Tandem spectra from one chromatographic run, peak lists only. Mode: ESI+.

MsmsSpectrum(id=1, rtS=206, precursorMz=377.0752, mz_array=[164.9629, 189.1562, 195.1150, 277.1511, 292.9155, 320.6656, 326.9733, 328.9879, 331.0721, 336.1934, 336.8553, 338.0807, 341.0573, 349.0873, 350.0810, 352.1210, 355.1956, 358.0944], intensity_array=[15, 14, 12, 100, 11, 14, 11, 21, 52, 13, 15, 14, 20, 29, 13, 13, 16, 12])

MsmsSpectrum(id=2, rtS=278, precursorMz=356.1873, mz_array=[143.1194, 167.1747, 171.1512, 213.1988, 227.2145, 241.2299, 255.2478, 283.1721, 309.2939, 311.3093, 312.3127, 313.3099, 329.3204, 330.3239, 331.3243, 352.3372, 353.3393, 354.3373], intensity_array=[5, 6, 9, 6, 15, 15, 7, 8, 14, 100, 82, 13, 95, 38, 7, 41, 25, 7])

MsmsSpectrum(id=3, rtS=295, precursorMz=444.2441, mz_array=[211.1391, 213.0793, 213.1553, 233.1689, 304.0009, 329.3214, 331.1961, 357.7319, 371.2240, 371.8924, 385.2904, 391.0218, 399.2612, 404.9539, 405.1853, 405.8238, 442.3536, 444.2417], intensity_array=[54, 43, 73, 100, 43, 57, 43, 50, 96, 44, 45, 49, 73, 54, 50, 67, 47, 76])

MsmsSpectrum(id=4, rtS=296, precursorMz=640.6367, mz_array=[171.1520, 311.3099, 312.3135, 313.2908, 329.3200, 332.1281, 371.3140, 405.3183, 507.3136, 508.3186, 509.0436, 509.3145, 510.3168, 605.4279, 606.4280, 607.4205, 608.4267, 640.6321], intensity_array=[4, 18, 7, 6, 13, 5, 8, 5, 15, 7, 4, 7, 11, 39, 20, 5, 6, 100])

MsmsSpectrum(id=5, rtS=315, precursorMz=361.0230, mz_array=[195.9505, 203.0856, 238.8269, 240.1463, 260.8937, 264.1519, 274.1882, 274.9119, 278.9092, 283.8527, 285.8410, 295.0047, 297.8329, 315.0613, 318.0691, 325.2893, 326.2911, 346.9915], intensity_array=[23, 45, 26, 23, 35, 26, 24, 100, 30, 23, 24, 23, 32, 39, 30, 35, 32, 32])

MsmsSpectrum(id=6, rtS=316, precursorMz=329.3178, mz_array=[121.0073, 140.1009, 142.1155, 151.0033, 184.0030, 202.8862, 205.9228, 207.8240, 223.0411, 225.9072, 226.0863, 231.8505, 243.0818, 254.8654, 255.8690, 273.8417, 288.1079, 318.1333], intensity_array=[73, 39, 72, 38, 35, 37, 40, 35, 46, 37, 41, 47, 47, 37, 40, 36, 100, 36])

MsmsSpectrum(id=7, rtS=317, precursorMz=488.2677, mz_array=[133.0780, 178.9893, 184.0111, 191.9708, 239.8099, 269.0865, 283.1729, 284.9205, 300.0663, 320.8613, 334.8778, 335.8835, 338.8746, 346.8423, 352.8906, 364.8519, 413.1069, 440.9930], intensity_array=[32, 30, 46, 83, 36, 29, 43, 43, 35, 73, 100, 40, 31, 30, 52, 47, 31, 38])

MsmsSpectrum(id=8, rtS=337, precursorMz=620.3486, mz_array=[117.0849, 155.1180, 161.0738, 177.1062, 178.9964, 194.0280, 205.1021, 206.1058, 249.1286, 293.1193, 303.2678, 322.7870, 347.1224, 349.1391, 411.7414, 429.9860, 565.0931, 605.4242], intensity_array=[14, 11, 21, 46, 12, 10, 100, 18, 21, 14, 11, 10, 11, 10, 10, 11, 10, 18])

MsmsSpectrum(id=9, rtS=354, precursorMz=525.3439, mz_array=[177.1100, 325.2482, 328.2319, 349.7267, 361.0353, 389.2454, 397.1673, 480.9584, 481.9587, 483.9543, 505.6686, 507.3149, 508.3184, 508.8150, 510.7747, 511.9101, 516.8326, 517.3316], intensity_array=[26, 28, 18, 20, 17, 17, 17, 39, 42, 16, 17, 100, 77, 24, 19, 21, 34, 20])

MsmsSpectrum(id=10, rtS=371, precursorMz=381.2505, mz_array=[137.9177, 146.9974, 176.1015, 177.1035, 190.0810, 190.1529, 191.0855, 222.1095, 227.0537, 230.8505, 261.1553, 274.9130, 285.2086, 288.9325, 294.1653, 308.1979, 309.2005, 336.1927], intensity_array=[9, 8, 16, 9, 100, 64, 16, 10, 8, 8, 10, 9, 9, 8, 8, 54, 21, 12])

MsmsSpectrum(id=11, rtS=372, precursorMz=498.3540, mz_array=[140.1025, 154.1167, 157.1286, 164.9154, 171.1429, 172.1440, 182.9255, 183.0258, 214.9444, 292.1852, 307.2332, 308.2358, 309.2134, 311.2305, 324.2590, 325.2444, 327.2270, 341.2350], intensity_array=[14, 64, 39, 27, 100, 20, 13, 13, 14, 21, 33, 13, 23, 20, 14, 15, 18, 19])

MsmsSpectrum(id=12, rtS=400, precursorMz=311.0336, mz_array=[121.0956, 128.0415, 129.0650, 132.9341, 138.1213, 161.9815, 164.8674, 181.9535, 184.9077, 185.1278, 187.9614, 201.9309, 202.8646, 210.1081, 224.1121, 266.1946, 292.0309, 293.2093], intensity_array=[42, 39, 51, 46, 42, 74, 90, 48, 100, 77, 41, 43, 68, 40, 50, 39, 51, 41])

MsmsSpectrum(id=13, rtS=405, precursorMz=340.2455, mz_array=[133.0930, 137.0534, 142.1530, 154.1152, 165.1215, 170.0854, 177.0892, 181.1156, 194.9351, 200.8644, 204.9328, 209.0048, 210.1784, 226.8675, 233.2191, 254.8636, 280.2608, 297.2825], intensity_array=[41, 33, 52, 48, 68, 34, 34, 36, 74, 39, 79, 35, 58, 35, 33, 68, 100, 93])

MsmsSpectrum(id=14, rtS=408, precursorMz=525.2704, mz_array=[136.0693, 167.0288, 171.1427, 181.9393, 182.1476, 198.0138, 199.1391, 235.1395, 236.1432, 263.1337, 299.1366, 300.1372, 327.1322, 328.1321, 342.0064, 368.1703, 381.8307, 429.7236], intensity_array=[31, 8, 27, 8, 9, 7, 20, 69, 11, 100, 31, 15, 25, 7, 7, 7, 7, 9])

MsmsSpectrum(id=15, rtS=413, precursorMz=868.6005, mz_array=[169.1162, 195.0573, 233.1707, 300.0285, 307.2346, 308.2373, 323.2282, 324.2637, 340.2594, 341.2411, 391.2050, 401.0549, 452.8606, 481.6547, 494.3578, 495.3639, 553.3109, 762.8068], intensity_array=[14, 13, 27, 14, 48, 17, 28, 14, 13, 75, 13, 14, 14, 15, 100, 25, 15, 14])

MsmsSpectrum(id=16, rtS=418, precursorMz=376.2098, mz_array=[149.1246, 172.1275, 184.1261, 195.1167, 202.1013, 205.1523, 233.1499, 234.1525, 278.2431, 291.1906, 293.9604, 294.2378, 310.2328, 311.9746, 314.7798, 330.2598, 334.2345, 367.8102], intensity_array=[26, 48, 22, 39, 27, 31, 100, 31, 21, 23, 23, 47, 33, 22, 24, 31, 25, 21])

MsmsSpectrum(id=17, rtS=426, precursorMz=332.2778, mz_array=[122.0963, 136.9014, 139.1086, 147.0357, 154.1147, 161.1261, 166.8914, 167.1019, 168.8611, 171.1130, 174.1312, 183.9941, 193.9624, 217.0804, 254.8660, 266.2398, 269.1841, 295.2696], intensity_array=[48, 51, 74, 45, 58, 100, 69, 68, 47, 45, 60, 54, 46, 48, 55, 57, 64, 56])

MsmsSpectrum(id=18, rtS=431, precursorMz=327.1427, mz_array=[125.0891, 155.1007, 172.1280, 245.2218, 265.2146, 275.1964, 277.2114, 278.2171, 279.2258, 282.2762, 285.2751, 291.1900, 292.2216, 293.2082, 309.1316, 310.2372, 325.2542, 325.2888], intensity_array=[19, 18, 18, 16, 37, 31, 100, 23, 24, 21, 71, 18, 21, 16, 35, 22, 20, 36])

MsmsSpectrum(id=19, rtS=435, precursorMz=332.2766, mz_array=[121.0940, 125.0897, 132.0964, 135.1107, 142.1154, 147.0740, 150.1049, 164.8648, 168.8898, 171.9489, 181.0948, 187.0030, 197.1214, 207.0939, 227.1960, 228.1981, 251.2337, 264.9066], intensity_array=[3, 5, 15, 6, 3, 6, 4, 4, 3, 3, 3, 3, 3, 3, 100, 12, 4, 3])

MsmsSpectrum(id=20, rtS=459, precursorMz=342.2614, mz_array=[121.0974, 123.0751, 135.0732, 135.1100, 148.9281, 149.0892, 149.1249, 151.1068, 154.1158, 155.1015, 159.1102, 161.1261, 170.1102, 191.1723, 204.9321, 240.2287, 243.2052, 261.2194], intensity_array=[73, 32, 36, 82, 30, 31, 29, 41, 30, 31, 35, 45, 41, 30, 35, 100, 30, 52])

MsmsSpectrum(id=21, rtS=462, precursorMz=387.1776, mz_array=[137.0894, 149.0179, 159.1111, 161.0894, 175.1421, 177.9675, 189.8597, 210.9546, 241.1905, 244.0589, 259.1992, 263.0044, 277.2126, 285.6931, 287.8495, 362.4447, 384.2461, 385.3429], intensity_array=[49, 100, 46, 30, 40, 31, 46, 30, 86, 41, 30, 30, 56, 30, 40, 32, 51, 34])

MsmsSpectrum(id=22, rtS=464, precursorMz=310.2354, mz_array=[119.0814, 125.0892, 147.0733, 147.1117, 155.0992, 159.0149, 159.0772, 159.1106, 161.0900, 161.1266, 166.8985, 169.1165, 175.1413, 209.8699, 237.8715, 268.2573, 275.1964, 277.2125], intensity_array=[50, 70, 52, 57, 100, 56, 54, 66, 49, 59, 85, 58, 46, 47, 53, 79, 58, 51])

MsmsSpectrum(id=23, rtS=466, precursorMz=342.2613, mz_array=[121.0939, 135.1117, 145.0963, 147.1096, 149.0886, 151.1055, 155.0982, 159.1135, 163.1401, 165.1226, 173.8660, 176.1442, 208.0110, 217.1883, 240.2288, 243.2050, 261.2193, 280.2575], intensity_array=[100, 76, 40, 37, 42, 47, 77, 38, 39, 57, 43, 43, 40, 47, 97, 35, 57, 52])

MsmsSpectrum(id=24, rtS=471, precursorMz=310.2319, mz_array=[149.0174, 179.1373, 231.2055, 247.2021, 249.2168, 261.2171, 275.1957, 277.2126, 278.2154, 278.2451, 279.2272, 292.2238, 293.2080, 294.2396, 295.2230, 296.2245, 296.2539, 310.2355], intensity_array=[53, 27, 13, 13, 16, 12, 61, 93, 23, 12, 35, 27, 100, 17, 59, 15, 14, 25])

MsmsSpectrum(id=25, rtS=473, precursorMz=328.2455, mz_array=[107.0819, 141.0857, 149.0183, 151.1046, 151.1409, 155.1012, 164.1445, 165.1222, 167.1372, 171.1354, 177.0858, 179.1364, 193.1193, 216.1795, 218.8392, 219.1726, 249.1774, 249.2179], intensity_array=[31, 52, 32, 73, 46, 50, 30, 100, 33, 32, 30, 35, 37, 56, 33, 35, 33, 40])

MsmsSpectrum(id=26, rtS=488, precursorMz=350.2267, mz_array=[127.0895, 142.9935, 169.0113, 183.9098, 191.0650, 193.1212, 219.8560, 227.1959, 234.1054, 234.8219, 235.0005, 242.0452, 248.1188, 260.8292, 289.7856, 299.7826, 314.0423, 331.2044], intensity_array=[24, 21, 27, 21, 22, 27, 32, 50, 100, 21, 22, 23, 31, 23, 27, 27, 23, 20])

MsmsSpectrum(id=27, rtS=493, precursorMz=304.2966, mz_array=[137.0902, 144.8602, 147.1100, 170.8624, 172.8542, 176.9196, 179.1004, 190.8659, 191.8675, 199.1594, 200.8626, 204.9290, 212.2322, 213.2354, 232.9759, 251.8782, 267.1321, 304.2975], intensity_array=[2, 3, 3, 3, 5, 2, 2, 4, 2, 2, 3, 4, 100, 14, 2, 2, 6, 12])

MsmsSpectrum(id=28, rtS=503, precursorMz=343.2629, mz_array=[119.0807, 133.0951, 139.0692, 155.1013, 156.0948, 157.0778, 166.1089, 175.1423, 179.0830, 194.9362, 233.2239, 240.2252, 245.2232, 269.1879, 296.2918, 297.2936, 307.2419, 341.3485], intensity_array=[25, 25, 78, 31, 35, 27, 25, 26, 26, 34, 29, 31, 30, 44, 100, 77, 44, 33])

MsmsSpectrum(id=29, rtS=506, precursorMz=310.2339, mz_array=[119.0811, 121.0961, 133.0954, 147.0741, 149.0886, 151.1056, 155.1002, 159.0148, 159.1108, 163.1066, 165.0840, 165.1216, 177.1211, 181.1160, 205.1173, 215.0791, 247.2016, 291.1940], intensity_array=[10, 13, 12, 11, 15, 13, 15, 100, 11, 27, 17, 42, 11, 29, 15, 12, 44, 12])

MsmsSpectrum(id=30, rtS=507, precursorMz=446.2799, mz_array=[137.1019, 149.0180, 172.1456, 174.1426, 270.2381, 299.0013, 304.1201, 319.7835, 327.0616, 334.1513, 354.2167, 354.2533, 355.2204, 356.2141, 357.2148, 363.0427, 365.0347, 446.2804], intensity_array=[3, 2, 2, 2, 2, 2, 2, 3, 7, 3, 97, 2, 19, 29, 2, 2, 2, 100])

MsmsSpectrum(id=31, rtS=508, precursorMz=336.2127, mz_array=[123.1072, 125.0800, 127.9847, 132.0953, 141.9516, 151.9985, 154.1178, 159.0783, 163.1059, 166.8937, 189.1210, 193.1529, 219.8560, 250.2500, 261.8355, 278.2503, 290.0954, 334.2300], intensity_array=[45, 48, 42, 63, 43, 44, 47, 78, 100, 53, 56, 47, 47, 45, 58, 45, 48, 53])

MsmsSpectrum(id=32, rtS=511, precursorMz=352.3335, mz_array=[157.1346, 185.1668, 199.1828, 213.1976, 227.2137, 241.2298, 245.2247, 255.2453, 292.2236, 309.2935, 311.3091, 312.3115, 313.3100, 329.3195, 330.3220, 349.2812, 350.2274, 352.3368], intensity_array=[3, 3, 5, 4, 6, 5, 4, 3, 6, 6, 100, 20, 4, 55, 17, 4, 4, 29])

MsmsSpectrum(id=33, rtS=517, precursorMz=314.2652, mz_array=[123.1110, 133.0948, 133.9225, 135.1101, 149.0893, 155.1002, 159.0139, 179.1368, 183.1327, 219.1690, 219.2090, 220.1740, 247.2014, 248.2039, 255.2275, 256.2588, 261.2153, 293.2060], intensity_array=[24, 24, 26, 43, 29, 34, 100, 28, 51, 40, 23, 33, 38, 28, 39, 35, 32, 31])

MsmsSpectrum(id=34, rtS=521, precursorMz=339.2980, mz_array=[109.0937, 121.0954, 125.0901, 131.0799, 161.1263, 163.1037, 163.1429, 165.1200, 173.1281, 175.1049, 175.8352, 182.1495, 190.0886, 210.0217, 240.2291, 245.2240, 283.2611, 323.2363], intensity_array=[27, 43, 29, 27, 66, 32, 26, 69, 29, 27, 27, 26, 28, 37, 29, 30, 100, 38])

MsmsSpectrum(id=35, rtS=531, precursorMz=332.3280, mz_array=[133.0952, 147.1095, 153.0846, 167.1372, 168.1390, 178.0368, 179.1364, 186.8717, 187.1427, 200.8556, 227.1944, 240.2638, 241.2671, 245.2215, 249.8274, 268.8345, 285.8520, 332.3299], intensity_array=[3, 3, 3, 2, 2, 2, 2, 2, 2, 3, 3, 100, 16, 2, 6, 2, 2, 25])

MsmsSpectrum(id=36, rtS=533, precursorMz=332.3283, mz_array=[132.0963, 155.1035, 158.1049, 161.1250, 169.1171, 176.0987, 181.1180, 213.8795, 217.8624, 227.1972, 229.9909, 240.2645, 241.2688, 282.0455, 285.8485, 289.0720, 329.2103, 332.3280], intensity_array=[6, 7, 7, 7, 9, 7, 8, 7, 8, 9, 7, 100, 19, 8, 12, 8, 7, 48])

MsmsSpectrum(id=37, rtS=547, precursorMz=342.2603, mz_array=[121.0940, 133.0952, 135.1099, 147.1099, 149.0901, 153.1209, 159.1100, 161.1257, 167.1376, 177.1586, 219.2062, 240.2285, 243.2052, 245.2218, 261.2188, 263.2326, 283.2603, 340.3551], intensity_array=[51, 35, 100, 40, 40, 28, 58, 35, 33, 33, 27, 35, 37, 33, 46, 30, 31, 43])

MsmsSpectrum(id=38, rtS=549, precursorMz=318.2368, mz_array=[133.0958, 142.0878, 149.0889, 155.1370, 155.9880, 164.8677, 169.0111, 173.9963, 200.1082, 219.1678, 220.1724, 233.1707, 235.1025, 243.8574, 255.2306, 256.2286, 256.2597, 271.2375], intensity_array=[36, 35, 37, 34, 64, 46, 33, 40, 36, 100, 69, 42, 33, 35, 62, 33, 75, 41])

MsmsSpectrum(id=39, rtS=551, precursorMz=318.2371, mz_array=[123.1121, 135.0744, 135.9164, 142.1164, 173.1249, 175.0975, 175.9928, 177.0849, 183.8760, 184.8555, 200.8640, 215.1712, 219.1700, 221.1854, 233.8494, 255.2286, 256.1458, 269.9540], intensity_array=[23, 23, 25, 32, 27, 24, 24, 25, 24, 34, 46, 40, 100, 22, 29, 66, 25, 27])

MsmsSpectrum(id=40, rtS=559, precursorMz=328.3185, mz_array=[119.0790, 121.0956, 133.0969, 147.1107, 149.0915, 151.1054, 162.1294, 165.1206, 179.1373, 184.2020, 186.2158, 187.2201, 215.8855, 217.8795, 230.8602, 311.2915, 312.2957, 326.3749], intensity_array=[1, 4, 1, 2, 2, 2, 1, 2, 2, 2, 27, 4, 2, 3, 2, 9, 2, 100])

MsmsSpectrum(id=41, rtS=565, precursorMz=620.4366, mz_array=[133.0793, 165.0864, 171.1439, 177.1070, 209.1133, 221.1329, 233.1858, 234.1895, 277.2139, 278.2162, 279.2248, 318.2379, 319.2431, 320.2472, 321.2407, 322.2675, 491.2846, 603.4077], intensity_array=[24, 18, 10, 37, 23, 10, 53, 16, 100, 21, 7, 50, 11, 8, 12, 11, 8, 7])

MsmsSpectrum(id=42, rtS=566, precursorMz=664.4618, mz_array=[233.1832, 277.2128, 278.2199, 279.2286, 318.2386, 319.2390, 320.2525, 336.2470, 350.2285, 352.2459, 365.2461, 366.2584, 367.2615, 372.3417, 495.2633, 523.4742, 523.5102, 551.3295], intensity_array=[24, 64, 21, 19, 100, 18, 40, 28, 23, 23, 19, 97, 19, 26, 23, 37, 20, 21])

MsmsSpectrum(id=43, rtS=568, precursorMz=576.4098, mz_array=[165.0845, 171.1438, 177.1064, 208.1250, 209.1104, 233.1849, 233.8837, 261.2198, 277.2128, 278.2158, 298.2698, 299.2741, 315.1801, 318.2366, 321.2386, 359.2020, 447.2587, 555.4313], intensity_array=[23, 14, 40, 11, 17, 61, 11, 15, 100, 28, 80, 17, 18, 22, 11, 16, 24, 15])

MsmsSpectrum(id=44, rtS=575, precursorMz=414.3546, mz_array=[118.0816, 124.0798, 154.9966, 156.1342, 165.9993, 171.1333, 184.0323, 212.0302, 213.1204, 214.1756, 227.1960, 237.0502, 242.1686, 250.2121, 273.8799, 311.2906, 312.2949, 396.3523], intensity_array=[16, 15, 14, 16, 15, 16, 14, 15, 10, 14, 12, 10, 11, 17, 11, 100, 13, 10])

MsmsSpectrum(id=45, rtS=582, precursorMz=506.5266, mz_array=[194.1086, 202.9519, 206.1089, 215.9714, 220.1264, 239.2310, 256.2607, 257.2630, 266.2800, 267.2822, 268.2959, 269.2988, 270.3018, 280.2580, 318.2384, 366.3680, 504.5121, 506.5274], intensity_array=[3, 6, 3, 9, 3, 10, 6, 4, 22, 4, 100, 16, 4, 3, 3, 3, 7, 99])

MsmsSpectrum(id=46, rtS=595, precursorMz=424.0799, mz_array=[147.0856, 149.0166, 149.0385, 149.9690, 150.0195, 177.9656, 204.9551, 217.9597, 219.9596, 221.9564, 222.9577, 227.1952, 228.1968, 235.0188, 248.9440, 249.9454, 266.9535, 278.0203], intensity_array=[6, 49, 4, 9, 6, 8, 5, 5, 6, 100, 8, 11, 5, 5, 26, 5, 9, 12])

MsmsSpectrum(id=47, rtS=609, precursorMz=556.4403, mz_array=[131.0631, 133.0797, 177.1062, 178.1100, 195.1149, 221.1334, 228.2264, 233.1707, 239.1440, 265.1599, 277.0123, 277.2153, 283.1727, 327.2002, 327.2658, 366.2618, 371.2235, 372.2289], intensity_array=[9, 99, 100, 7, 8, 23, 7, 6, 14, 7, 9, 10, 15, 23, 11, 6, 41, 10])

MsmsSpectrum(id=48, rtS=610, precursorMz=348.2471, mz_array=[137.1010, 155.1014, 191.1371, 194.1086, 200.8712, 231.0414, 238.1627, 245.0562, 247.0746, 248.1243, 248.1415, 261.0885, 263.0658, 291.0654, 292.0926, 297.7867, 302.2392, 310.3430], intensity_array=[46, 21, 40, 24, 23, 18, 17, 16, 100, 16, 19, 17, 25, 28, 19, 19, 18, 21])

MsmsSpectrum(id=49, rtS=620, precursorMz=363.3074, mz_array=[135.0738, 142.1137, 155.1008, 159.9768, 165.9420, 174.1435, 176.1385, 178.9980, 180.9751, 195.1161, 233.1328, 264.2364, 309.2567, 318.2379, 320.2530, 321.2567, 327.2689, 360.3606], intensity_array=[65, 43, 49, 47, 42, 47, 66, 74, 49, 45, 39, 74, 58, 47, 100, 51, 98, 58])

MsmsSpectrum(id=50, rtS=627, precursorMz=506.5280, mz_array=[196.2010, 202.9520, 215.9713, 239.2310, 240.2353, 254.2440, 256.2595, 266.2802, 267.2845, 268.2961, 269.2994, 270.3056, 318.2370, 408.4177, 422.4316, 436.4461, 504.5138, 506.5284], intensity_array=[2, 2, 2, 9, 3, 3, 10, 22, 6, 99, 27, 2, 2, 2, 2, 2, 6, 100])

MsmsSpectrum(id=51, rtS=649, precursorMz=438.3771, mz_array=[131.0636, 133.0796, 134.0826, 151.0899, 154.1165, 177.1063, 178.1089, 185.0861, 195.1173, 227.1953, 239.1448, 240.1474, 242.1747, 270.2411, 283.2594, 303.2290, 352.6765, 353.1761], intensity_array=[4, 84, 7, 19, 6, 32, 5, 5, 42, 6, 100, 17, 7, 6, 5, 5, 5, 4])

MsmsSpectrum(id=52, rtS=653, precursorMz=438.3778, mz_array=[133.0796, 142.1169, 154.1168, 155.0999, 165.0842, 171.1444, 177.1047, 179.1013, 195.1183, 196.1193, 227.1945, 239.1446, 240.1482, 242.1709, 247.2017, 270.2402, 271.1505, 291.2293], intensity_array=[100, 14, 62, 14, 43, 28, 27, 16, 27, 15, 13, 84, 17, 42, 35, 17, 22, 14])

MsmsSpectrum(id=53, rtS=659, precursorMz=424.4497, mz_array=[133.0795, 186.2175, 239.1445, 255.0639, 256.2593, 257.2619, 324.3242, 424.4494], intensity_array=[1, 1, 1, 1, 14, 3, 1, 100])

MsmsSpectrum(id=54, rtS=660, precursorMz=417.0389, mz_array=[116.0470, 142.1171, 149.0165, 161.1262, 172.1076, 180.0959, 220.1247, 231.9684, 239.9624, 241.9614, 249.1721, 270.2390, 283.2219, 291.1924, 396.4148, 398.4216, 413.2885, 415.3004], intensity_array=[100, 46, 62, 46, 76, 53, 58, 53, 79, 58, 56, 84, 49, 50, 74, 56, 96, 89])

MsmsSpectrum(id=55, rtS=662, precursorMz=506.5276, mz_array=[214.9440, 239.2323, 240.2347, 256.2590, 257.2628, 266.2806, 267.2845, 268.2964, 269.2995, 270.3048, 318.2369, 352.3531, 380.3877, 394.4033, 408.4159, 450.4644, 504.5127, 506.5287], intensity_array=[3, 9, 1, 10, 3, 20, 4, 99, 21, 2, 2, 1, 2, 2, 2, 2, 8, 100])

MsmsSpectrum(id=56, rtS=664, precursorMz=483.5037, mz_array=[133.0793, 154.1164, 155.0978, 165.0854, 172.1273, 177.1073, 195.1188, 223.0590, 256.2583, 263.2338, 277.2111, 283.1718, 284.1764, 371.7939, 480.4535, 480.5131, 481.5161, 483.5049], intensity_array=[3, 2, 1, 2, 1, 4, 2, 2, 2, 2, 3, 5, 2, 2, 2, 37, 20, 100])

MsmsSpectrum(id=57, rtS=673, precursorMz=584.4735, mz_array=[133.0794, 171.1435, 177.1063, 178.1106, 195.1186, 221.1344, 239.1427, 256.2589, 265.1636, 283.1709, 290.2046, 298.3072, 311.2913, 327.2000, 371.2247, 372.2302, 441.3167, 582.5731], intensity_array=[100, 6, 100, 18, 7, 16, 8, 19, 8, 21, 11, 7, 10, 17, 53, 13, 10, 7])

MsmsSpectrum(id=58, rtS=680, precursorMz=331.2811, mz_array=[109.0948, 123.1104, 135.1107, 137.1255, 142.9807, 155.0997, 171.0138, 181.1532, 183.9955, 206.1100, 217.8813, 220.1259, 227.1963, 239.2314, 240.2632, 257.2430, 282.2747, 327.3792], intensity_array=[30, 100, 40, 50, 29, 43, 40, 41, 27, 38, 40, 100, 67, 88, 49, 35, 52, 51])

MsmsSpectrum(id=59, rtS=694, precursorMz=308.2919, mz_array=[121.0953, 133.0955, 135.0737, 137.0915, 147.0730, 161.0916, 161.1263, 165.1210, 169.1169, 170.8736, 172.8684, 179.1381, 247.2006, 268.2591, 269.2634, 270.2758, 271.2782, 275.1980], intensity_array=[3, 4, 3, 3, 3, 3, 4, 5, 3, 3, 3, 8, 12, 4, 3, 100, 15, 7])

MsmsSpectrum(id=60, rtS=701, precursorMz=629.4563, mz_array=[139.0689, 149.1266, 151.1420, 153.0850, 155.1004, 167.1374, 195.1328, 196.1358, 220.1255, 245.2239, 263.2326, 318.2367, 319.2410, 320.2512, 334.2326, 336.2463, 434.3152, 435.3197], intensity_array=[8, 14, 20, 4, 4, 17, 100, 17, 6, 4, 4, 28, 7, 3, 4, 4, 18, 6])

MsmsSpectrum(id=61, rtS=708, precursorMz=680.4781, mz_array=[334.2324, 336.2478, 364.2438, 366.2590, 439.2029, 495.2648, 496.2689, 497.2712, 537.4881, 551.3279, 552.3314, 553.3351, 554.3380, 607.3907, 608.3943, 609.3967, 663.4534, 664.4573], intensity_array=[2, 3, 2, 3, 3, 46, 16, 3, 4, 100, 37, 8, 2, 79, 32, 9, 23, 13])

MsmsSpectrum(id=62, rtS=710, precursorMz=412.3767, mz_array=[156.1323, 157.1354, 171.1316, 172.1630, 174.1429, 184.0195, 214.1751, 215.1791, 227.1958, 232.1868, 242.2067, 256.2578, 270.2389, 271.2419, 298.2701, 299.2753, 320.2546, 355.2241], intensity_array=[100, 7, 3, 3, 6, 3, 40, 6, 6, 3, 3, 5, 59, 10, 10, 3, 4, 3])

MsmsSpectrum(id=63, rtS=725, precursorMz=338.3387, mz_array=[123.1103, 133.0946, 135.1106, 137.1270, 145.0946, 163.1049, 179.1376, 184.0207, 220.1264, 221.1286, 245.2239, 256.2595, 278.2450, 280.2607, 284.2911, 295.2693, 297.2868, 335.1172], intensity_array=[31, 33, 64, 30, 40, 37, 35, 33, 100, 32, 35, 40, 43, 62, 29, 35, 69, 34])

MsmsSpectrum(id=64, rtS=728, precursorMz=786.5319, mz_array=[122.0900, 124.0810, 125.1011, 171.1429, 184.0676, 268.2959, 280.2582, 318.2377, 495.2633, 496.2685, 506.5281, 507.5318, 551.3287, 552.3327, 607.3897, 608.3922, 663.4525, 664.4570], intensity_array=[28, 48, 16, 9, 19, 15, 8, 12, 27, 8, 100, 30, 66, 25, 87, 35, 20, 10])

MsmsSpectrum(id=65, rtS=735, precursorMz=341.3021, mz_array=[121.0957, 133.0944, 135.1105, 137.1265, 147.1112, 159.1118, 161.1255, 181.1535, 240.2283, 245.2235, 263.2331, 280.2598, 283.2600, 284.2911, 285.2971, 296.2909, 296.3279, 297.2888], intensity_array=[18, 20, 33, 19, 25, 22, 18, 16, 19, 31, 17, 35, 67, 100, 33, 23, 25, 20])

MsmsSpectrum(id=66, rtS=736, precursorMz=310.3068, mz_array=[121.0954, 135.1093, 139.1048, 142.1170, 149.1265, 159.1110, 163.1421, 169.1156, 177.1590, 193.1159, 247.2009, 248.2044, 256.2608, 268.2947, 270.2754, 271.2780, 275.1958, 310.3078], intensity_array=[54, 68, 35, 26, 58, 19, 19, 23, 27, 17, 64, 20, 22, 100, 73, 22, 22, 24])

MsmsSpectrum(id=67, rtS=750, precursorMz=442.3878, mz_array=[142.1169, 158.1483, 171.1328, 184.1630, 199.1635, 214.1755, 227.1955, 242.2069, 243.2093, 244.2590, 255.2271, 260.2172, 270.2392, 271.2429, 288.2500, 298.2706, 299.2742, 396.3814], intensity_array=[3, 6, 3, 4, 7, 16, 11, 100, 13, 6, 5, 7, 89, 18, 5, 84, 13, 6])

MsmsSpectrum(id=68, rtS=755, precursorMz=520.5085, mz_array=[154.1527, 184.1642, 266.2804, 268.2962, 269.2991, 280.2604, 282.2757, 282.3126, 283.2795, 284.2908, 347.1749, 394.4020, 396.3810, 504.5134, 505.5178, 517.3710, 518.3741, 520.5092], intensity_array=[6, 9, 16, 72, 14, 16, 100, 18, 17, 22, 16, 6, 7, 28, 9, 18, 7, 13])

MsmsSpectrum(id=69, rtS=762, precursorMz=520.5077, mz_array=[170.1481, 235.0478, 266.2811, 268.2961, 282.2759, 283.2789, 284.2903, 291.1111, 292.1143, 347.1746, 348.1779, 349.1813, 403.2380, 404.2413, 459.3009, 481.2834, 517.3706, 520.5079], intensity_array=[2, 3, 2, 5, 19, 3, 3, 23, 4, 100, 22, 3, 21, 5, 2, 5, 2, 2])

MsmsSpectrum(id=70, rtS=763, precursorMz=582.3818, mz_array=[122.0906, 123.0860, 124.0807, 125.0833, 125.1008, 133.0801, 177.1059, 291.1108, 298.3069, 311.2920, 347.1748, 348.1793, 403.2379, 404.2416, 579.3519, 580.3574, 580.5811], intensity_array=[12, 3, 100, 7, 1, 1, 1, 3, 3, 2, 20, 3, 8, 2, 3, 1, 2])

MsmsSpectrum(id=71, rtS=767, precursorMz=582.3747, mz_array=[122.0906, 124.0806, 125.0842, 133.0800, 177.1065, 298.3064, 311.2939, 347.1743, 348.1771, 371.2255, 403.2383, 474.3116, 475.3159, 530.3737, 579.3516, 579.5656, 580.3527, 580.5776], intensity_array=[16, 100, 6, 9, 10, 12, 9, 19, 6, 7, 6, 14, 6, 8, 13, 4, 5, 7])

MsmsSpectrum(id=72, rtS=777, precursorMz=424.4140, mz_array=[121.0581, 133.0782, 142.1158, 151.0912, 170.0051, 170.1485, 177.1080, 184.0213, 184.1652, 186.1797, 187.1819, 195.1171, 198.0362, 239.1461, 256.2587, 341.2622, 342.2647, 424.4126], intensity_array=[3, 5, 6, 3, 3, 3, 2, 4, 5, 100, 9, 7, 3, 3, 19, 4, 2, 13])

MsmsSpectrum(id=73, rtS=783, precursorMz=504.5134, mz_array=[239.2326, 256.2596, 257.2628, 266.2808, 267.2842, 268.2962, 269.2998, 270.3041, 380.3866, 394.4025, 408.4185, 422.4342, 504.5132], intensity_array=[6, 8, 1, 8, 2, 100, 17, 1, 1, 1, 1, 1, 2])

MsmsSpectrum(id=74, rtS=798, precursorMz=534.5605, mz_array=[239.2319, 256.2593, 268.2959, 278.2445, 280.2599, 282.2758, 294.3111, 296.2552, 296.3275, 297.3315, 298.2690, 363.7872, 450.4678, 531.3860, 531.4554, 532.3895, 532.5444, 534.5599], intensity_array=[4, 6, 8, 2, 1, 3, 3, 1, 62, 13, 2, 2, 1, 20, 1, 8, 2, 100])

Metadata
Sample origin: Aspergillus oryzae
Acquired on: impact II
Strain: RIB40
Medium: EG:JM
Project: Aspergillus oryzae RIB40 in different media
Accession: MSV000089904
